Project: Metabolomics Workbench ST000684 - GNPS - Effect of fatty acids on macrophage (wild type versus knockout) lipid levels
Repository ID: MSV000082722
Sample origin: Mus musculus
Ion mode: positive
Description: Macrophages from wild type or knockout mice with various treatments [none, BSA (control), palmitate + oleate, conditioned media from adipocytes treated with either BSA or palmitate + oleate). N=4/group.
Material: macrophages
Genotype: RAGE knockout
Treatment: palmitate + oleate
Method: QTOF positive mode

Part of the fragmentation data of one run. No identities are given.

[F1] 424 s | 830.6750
strong (>30%): 772.621
medium (5-30%): 830.673 184.073
weak (<5%): 534.526

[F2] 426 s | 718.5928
strong (>30%): 718.592 577.520 339.291
medium (5-30%): 380.315 329.329
weak (<5%): 390.278 603.535 462.301 340.296 184.073 700.596 265.254 295.322 282.337

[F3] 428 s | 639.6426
strong (>30%): 639.637 88.113
medium (5-30%): 534.523 552.543 264.265 524.476 621.555
weak (<5%): 132.135 264.278 524.520 621.583 604.543 265.255 524.458

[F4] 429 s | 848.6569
strong (>30%): 848.656 790.622
medium (5-30%): 184.073 789.616
weak (<5%): 185.076

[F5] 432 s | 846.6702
strong (>30%): 788.618
medium (5-30%): 846.667 184.073

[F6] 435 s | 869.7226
strong (>30%): 811.670
medium (5-30%): 869.720 184.073
weak (<5%): 684.601 812.673 793.655

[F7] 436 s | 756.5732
strong (>30%): 756.583 738.624 615.561
medium (5-30%): 576.570 264.268 558.559
weak (<5%): 614.555 613.554 594.580 282.278 363.284 339.288 340.289 252.268

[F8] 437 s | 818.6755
strong (>30%): 760.594 677.549 775.522
medium (5-30%): 633.582 184.073 656.618 655.563 164.008
weak (<5%): 638.606 620.603

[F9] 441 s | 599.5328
strong (>30%): 599.537 564.540 340.296
medium (5-30%): 59.064 299.290 581.482 526.477 311.243 328.331 293.222 326.311
weak (<5%): 300.288 339.286 311.231

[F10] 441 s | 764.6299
strong (>30%): 623.611 579.533
medium (5-30%): 184.073
weak (<5%): 264.269 623.509 584.580 580.534

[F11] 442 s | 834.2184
strong (>30%): 834.220
medium (5-30%): 371.102 355.070 445.122 775.581 429.093 747.580 606.553 281.051
weak (<5%): 341.019 776.625 651.590 605.548 184.075

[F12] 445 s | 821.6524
strong (>30%): 821.656
medium (5-30%): 762.580 638.580 681.584
weak (<5%): 184.075 680.572

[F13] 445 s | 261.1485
strong (>30%): 98.976 140.003 158.994
medium (5-30%): 159.033 200.021 99.981 141.004 261.151 243.173 54.989

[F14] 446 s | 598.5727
strong (>30%): 563.534 598.565 339.287 299.289
medium (5-30%): 581.543
weak (<5%): 59.062 327.323 340.293 298.284 311.254 225.252 286.272 265.260 325.302

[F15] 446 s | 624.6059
strong (>30%): 624.600
medium (5-30%): 59.062
weak (<5%): 548.532 607.520 101.105 264.271 525.530 606.591 589.518 524.547 606.569 607.577 606.533 589.579

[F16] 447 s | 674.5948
strong (>30%): 674.593 329.327
medium (5-30%): 639.549 385.277 657.573 293.221
weak (<5%): 657.543 311.238 313.266 589.479 328.336 215.169 589.505 173.130

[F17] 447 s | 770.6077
strong (>30%): 770.603
medium (5-30%): 711.528 629.547
weak (<5%): 565.553 587.536 689.512 752.634 629.606 712.532 628.523 768.144 727.537

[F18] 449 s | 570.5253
strong (>30%): 570.529 552.517
medium (5-30%): 314.289 297.259 266.285
weak (<5%): 522.523 315.270 504.526 332.298 553.487 267.270 553.427 525.546 503.487

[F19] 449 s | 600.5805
strong (>30%): 565.541 329.328 311.258
medium (5-30%): 313.275 583.555 327.314
weak (<5%): 328.327 312.259 563.742 415.260 583.483 295.219 277.222 219.214

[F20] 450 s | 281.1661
strong (>30%): 151.029 150.027 149.023
medium (5-30%): 281.164 207.093 206.090
weak (<5%): 205.084 123.036 121.028 122.032 198.082 65.041 239.142 161.035

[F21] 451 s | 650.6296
strong (>30%): 329.328 633.567
medium (5-30%): 615.555 361.277 287.237 203.179 269.226
weak (<5%): 328.327 255.290 259.243 552.499 173.128 171.116 185.130

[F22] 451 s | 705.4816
strong (>30%): 313.273 314.277 393.297 564.544 705.490 392.295
medium (5-30%): 308.307 184.073
weak (<5%): 437.281 294.316 703.306 437.301 687.551 687.572

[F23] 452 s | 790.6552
strong (>30%): 790.661
medium (5-30%): 605.552 184.073
weak (<5%): 185.076 186.077 772.671 264.268 788.145

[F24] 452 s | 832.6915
strong (>30%): 774.639 832.683
medium (5-30%): 184.072

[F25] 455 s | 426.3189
strong (>30%): 426.321
medium (5-30%): 162.946 264.272 417.313 417.819 222.018
weak (<5%): 184.076 417.837 308.154 396.781 265.278 405.323 400.185 265.263

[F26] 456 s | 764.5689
strong (>30%): 764.561 579.529
medium (5-30%): 663.445 102.129 607.399 623.580
weak (<5%): 578.524 551.331 607.371 101.108 340.291 184.072 551.356 623.470

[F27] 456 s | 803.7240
strong (>30%): 803.722
medium (5-30%): 184.073 641.623
weak (<5%): 623.614 385.276 760.544 622.614 793.676 785.710 420.323 185.077 787.669 640.618

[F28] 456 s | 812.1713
strong (>30%): 810.655 809.657 787.667 184.072 788.673 627.537 812.166 753.588
medium (5-30%): 777.599 752.574 776.589 652.605 629.589 626.579

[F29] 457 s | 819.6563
strong (>30%): 760.618 636.623 761.585
medium (5-30%): 184.071 790.608 634.577 790.109 630.622 612.622 640.620 766.540 186.078 606.606 631.613

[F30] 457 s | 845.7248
strong (>30%): 787.669
medium (5-30%): 845.720 184.072
weak (<5%): 788.679

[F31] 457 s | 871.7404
strong (>30%): 813.684
medium (5-30%): 871.737 184.073
weak (<5%): 814.687

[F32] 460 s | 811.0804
strong (>30%): 752.585 751.582 627.588 184.072 628.592
medium (5-30%): 787.670 649.634 626.586 631.622 648.631 750.576 630.617 776.595
weak (<5%): 793.679

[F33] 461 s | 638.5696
strong (>30%): 638.564 603.526
medium (5-30%): 621.539 339.287 340.294 338.276 341.294 337.275 523.479
weak (<5%): 314.277 59.063 364.294 313.273 315.274

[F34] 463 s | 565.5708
strong (>30%): 310.310 282.279 309.328 327.336 299.306
medium (5-30%): 281.294 547.547 563.762 547.533
weak (<5%): 426.307

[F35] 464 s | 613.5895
strong (>30%): 578.558 314.307 339.292
medium (5-30%): 335.121 596.539 340.305
weak (<5%): 596.579 595.598 389.317 59.063 301.147 340.287 336.129 313.304

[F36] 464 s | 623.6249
strong (>30%): 623.618
medium (5-30%): 59.061 589.512 607.525 325.272 339.295
weak (<5%): 565.561 587.543 588.551 301.136 283.271 605.619

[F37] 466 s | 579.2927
strong (>30%): 301.141
medium (5-30%): 579.293

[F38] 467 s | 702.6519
strong (>30%): 702.646
medium (5-30%): 339.291 364.259 59.063
weak (<5%): 626.584 685.458 184.073 313.278 329.321 561.534 667.543 644.581 462.311 420.285

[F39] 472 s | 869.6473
strong (>30%): 591.496 301.140
medium (5-30%): 793.678 684.601
weak (<5%): 184.072 631.628 59.063 832.683 811.705 630.619 809.691 782.598 392.254 832.651

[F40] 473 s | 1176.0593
strong (>30%): 607.549 591.497 1176.059
medium (5-30%): 592.498 606.549 607.474
weak (<5%): 608.466

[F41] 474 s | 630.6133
strong (>30%): 630.617 595.580 341.295 329.328
medium (5-30%): 264.269 330.332 331.335 613.592
weak (<5%): 612.610 339.292 593.568 340.295 594.572 282.278

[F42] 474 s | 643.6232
strong (>30%): 627.536 385.275 311.237 609.527
medium (5-30%): 293.230 386.278 608.573 625.587 329.253 269.227 570.522 626.537 227.177 241.152

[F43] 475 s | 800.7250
strong (>30%): 659.599 184.073
medium (5-30%): 782.710 620.656 280.322
weak (<5%): 602.641 660.597 638.663 741.574 504.344 125.000

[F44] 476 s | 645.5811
strong (>30%): 628.538 610.525
medium (5-30%): 386.278 311.237 312.240 385.273 388.292 387.290 294.231 293.223
weak (<5%): 330.247 227.178 329.248 228.184

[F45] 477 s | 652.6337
strong (>30%): 652.628
medium (5-30%): 634.611
weak (<5%): 59.063 537.489 603.556 286.274 250.248 268.264 616.577 635.615 635.551 576.571 311.239 617.547

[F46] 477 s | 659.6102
strong (>30%): 641.609 385.276 594.381
medium (5-30%): 642.542 642.566 624.582 642.590 347.183 625.568 617.497 311.224 395.193 642.512 624.604

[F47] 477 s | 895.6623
strong (>30%): 617.513
medium (5-30%): 895.670 301.141 808.619
weak (<5%): 417.336 618.512

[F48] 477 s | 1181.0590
strong (>30%): 612.555 577.519 551.504 313.273 1181.071
medium (5-30%): 586.544 339.291 595.532
weak (<5%): 628.609 569.515 593.569 560.522 578.512 239.236

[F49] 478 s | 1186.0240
strong (>30%): 617.512 1186.020 591.497
weak (<5%): 633.564 618.515

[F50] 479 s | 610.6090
strong (>30%): 592.617 592.571 575.510 280.322
medium (5-30%): 543.521 328.320 339.297 561.530 593.544 593.570 577.518 575.544 339.283 561.543

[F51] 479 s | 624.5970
strong (>30%): 606.619 606.549 589.555
medium (5-30%): 340.292 341.294 339.290 284.298 340.360 325.315 607.536 342.306 575.542 325.275 589.512

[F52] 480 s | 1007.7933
strong (>30%): 617.511 1007.789 413.266
weak (<5%): 947.605 990.884 617.569 599.477

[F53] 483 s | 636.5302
strong (>30%): 618.618 264.271
medium (5-30%): 600.600
weak (<5%): 282.279 619.576 252.270 601.509 619.619 521.446 601.574 278.286 278.307 604.569 619.539

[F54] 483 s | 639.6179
strong (>30%): 604.536 340.293 339.289
medium (5-30%): 622.549
weak (<5%): 603.536 265.252 266.256 605.545 341.303 247.242 135.117

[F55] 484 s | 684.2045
strong (>30%): 684.203 429.089
medium (5-30%): 341.019 355.070 221.083 281.051
weak (<5%): 207.032 266.999 400.985 147.065 295.103 489.057 475.005 324.988

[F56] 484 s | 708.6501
strong (>30%): 708.640 88.113
medium (5-30%): 593.569 691.488
weak (<5%): 691.611 663.449 648.430 88.080 631.524 523.455 593.502 694.024 673.644 318.119

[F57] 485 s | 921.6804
strong (>30%): 643.526 921.692 839.686
medium (5-30%): 301.143
weak (<5%): 780.610 838.695 780.584 779.598 392.253 644.510 578.525 861.630 820.681 656.613

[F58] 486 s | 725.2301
strong (>30%): 725.237 643.525
medium (5-30%): 666.491 361.276 690.622 427.827 59.061 665.475 542.489 665.461 364.263 362.262 362.282 427.328

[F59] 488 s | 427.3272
strong (>30%): 427.328
medium (5-30%): 162.946 264.273 418.319 418.830
weak (<5%): 222.018 118.919 185.117 401.183 105.028 344.983 240.026 308.210 86.096

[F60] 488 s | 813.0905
strong (>30%): 184.073 628.538
medium (5-30%): 633.647 627.542 795.741 651.644
weak (<5%): 795.660 651.677 795.683 795.716 650.638 606.569 650.650 794.666

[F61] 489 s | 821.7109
strong (>30%): 762.635 638.644
medium (5-30%): 184.071
weak (<5%): 819.055

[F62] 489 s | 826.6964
strong (>30%): 815.699 816.702
medium (5-30%): 778.610 184.072 654.612 779.607 685.608
weak (<5%): 655.621 808.685 627.538 809.593 197.079 797.671 614.621

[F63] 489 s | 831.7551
strong (>30%): 831.752
medium (5-30%): 184.072 669.655
weak (<5%): 651.647 668.657 650.643 813.749 633.622

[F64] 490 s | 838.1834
strong (>30%): 779.613 655.620 778.610
medium (5-30%): 654.616 653.548
weak (<5%): 838.182 836.005 697.614 146.981

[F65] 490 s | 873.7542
strong (>30%): 815.701
medium (5-30%): 184.072

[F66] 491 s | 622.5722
strong (>30%): 587.541 605.554
medium (5-30%): 337.275 339.290 313.274 363.291 604.602 365.306
weak (<5%): 289.253 340.292 604.538 263.238 605.638 513.515

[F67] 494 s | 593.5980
strong (>30%): 593.594 575.538
medium (5-30%): 339.289 310.310 327.338 309.328
weak (<5%): 325.276 557.547 265.251 59.062 533.505 83.088 533.553 121.097

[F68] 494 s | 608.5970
strong (>30%): 590.583 608.591
medium (5-30%): 250.253 264.268 572.575 236.237 268.261
weak (<5%): 591.569 313.143 573.563 573.476 337.274 238.250 591.354

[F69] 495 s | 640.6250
strong (>30%): 640.619
medium (5-30%): 605.542 622.610 340.295 341.299
weak (<5%): 339.286 367.288 341.268 381.295 623.552 282.276 300.293 286.274 591.574

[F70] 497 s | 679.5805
strong (>30%): 679.585 511.243
medium (5-30%): 623.368 567.304 455.189
weak (<5%): 662.632 59.062 662.424 663.451 644.603 634.584 661.639 399.115 578.526

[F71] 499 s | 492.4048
strong (>30%): 102.128 492.406
medium (5-30%): 363.169 411.092 419.235 363.186 475.301 251.054 149.025
weak (<5%): 391.288 307.117 475.316 475.349 60.083

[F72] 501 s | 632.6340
strong (>30%): 632.626
medium (5-30%): 264.268 597.593 359.365 614.616 313.274 614.558
weak (<5%): 390.307 282.280 316.270 315.269 389.303 392.323 252.266

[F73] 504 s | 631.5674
strong (>30%): 264.269 265.272 613.610
medium (5-30%): 282.280 283.283 601.609 252.269 253.272 389.307
weak (<5%): 596.598 315.271 391.326 629.604

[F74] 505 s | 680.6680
strong (>30%): 680.666
medium (5-30%): 663.454 59.063 607.388 604.604 551.328
weak (<5%): 495.265 620.503 622.613 264.270 439.200 381.299 321.211 322.215

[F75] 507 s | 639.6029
strong (>30%): 621.657 605.548 339.289 280.321
medium (5-30%): 604.537 341.305 340.293 59.062 603.649 524.476
weak (<5%): 623.556 298.335 281.323 604.611

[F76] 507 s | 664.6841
strong (>30%): 646.672 280.321 664.679
medium (5-30%): 628.654 298.332
weak (<5%): 268.321 616.664 279.318 549.486 608.399 629.535 552.328 496.262

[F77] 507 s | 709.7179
strong (>30%): 709.712
medium (5-30%): 88.113 604.602
weak (<5%): 622.602 264.270 632.622 650.638 59.063 622.633 551.505 586.596 589.557 664.690 605.601

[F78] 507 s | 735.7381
strong (>30%): 735.735
medium (5-30%): 88.112 630.618 648.631
weak (<5%): 264.267 184.072 612.610 733.404

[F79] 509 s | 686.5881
strong (>30%): 391.284 279.158 149.022
medium (5-30%): 604.538 205.085 167.033
weak (<5%): 261.148 408.310 113.132 392.289 613.583 635.382 296.189 684.483

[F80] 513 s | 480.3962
strong (>30%): 480.396 88.113
medium (5-30%): 89.116 462.263 372.967
weak (<5%): 90.123 167.994 339.278 89.069 463.405 393.261 87.044 90.094 164.107

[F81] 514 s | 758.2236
strong (>30%): 758.222
medium (5-30%): 281.051 503.109 429.090 341.019 415.037 355.071 221.084
weak (<5%): 147.065 326.965 207.032 295.103 266.999 741.200

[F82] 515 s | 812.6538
strong (>30%): 812.660 794.683 627.529
medium (5-30%): 632.630 264.269 421.368 339.291 474.368
weak (<5%): 207.997 605.543 614.623 392.295 341.309 650.641

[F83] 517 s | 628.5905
strong (>30%): 628.597 593.554
medium (5-30%): 329.329 411.346 355.321 467.407 611.492 611.573 327.286
weak (<5%): 339.297 611.616 313.281 355.295 341.298

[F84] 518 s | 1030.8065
strong (>30%): 577.520 1030.805
medium (5-30%): 339.289 603.535 1013.784 995.773
weak (<5%): 935.552 623.506 640.614 640.594 605.543 578.535 651.540 579.526

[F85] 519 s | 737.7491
strong (>30%): 737.746
medium (5-30%): 102.127 702.583 579.531 618.624 636.626 684.569 264.269
weak (<5%): 650.635 720.503 432.281 620.620 720.604 431.280

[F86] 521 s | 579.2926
strong (>30%): 301.141
medium (5-30%): 579.291

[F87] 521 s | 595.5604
strong (>30%): 577.557 339.289
medium (5-30%): 317.115 578.555 577.599 578.597 317.204 269.307 577.620 255.292 88.111 283.264 560.553 535.323

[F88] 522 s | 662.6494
strong (>30%): 644.632 662.655
medium (5-30%): 264.267 626.626 278.286 282.278 341.302
weak (<5%): 396.410 424.428 658.600 252.269 614.628 645.595 423.444

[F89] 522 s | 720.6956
strong (>30%): 720.689 605.548 579.533
medium (5-30%): 703.612 685.610 313.148 418.336 341.303 342.305 703.500 525.488 88.111 622.490
weak (<5%): 184.071

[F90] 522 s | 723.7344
strong (>30%): 706.501 723.734
medium (5-30%): 88.113 663.455 618.623 580.371 625.510 636.635
weak (<5%): 603.543 664.464

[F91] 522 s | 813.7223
strong (>30%): 796.695 558.463 628.542 530.429 795.691
medium (5-30%): 184.073 633.641 512.418 540.451 208.000 629.550 797.731
weak (<5%): 264.266 341.302
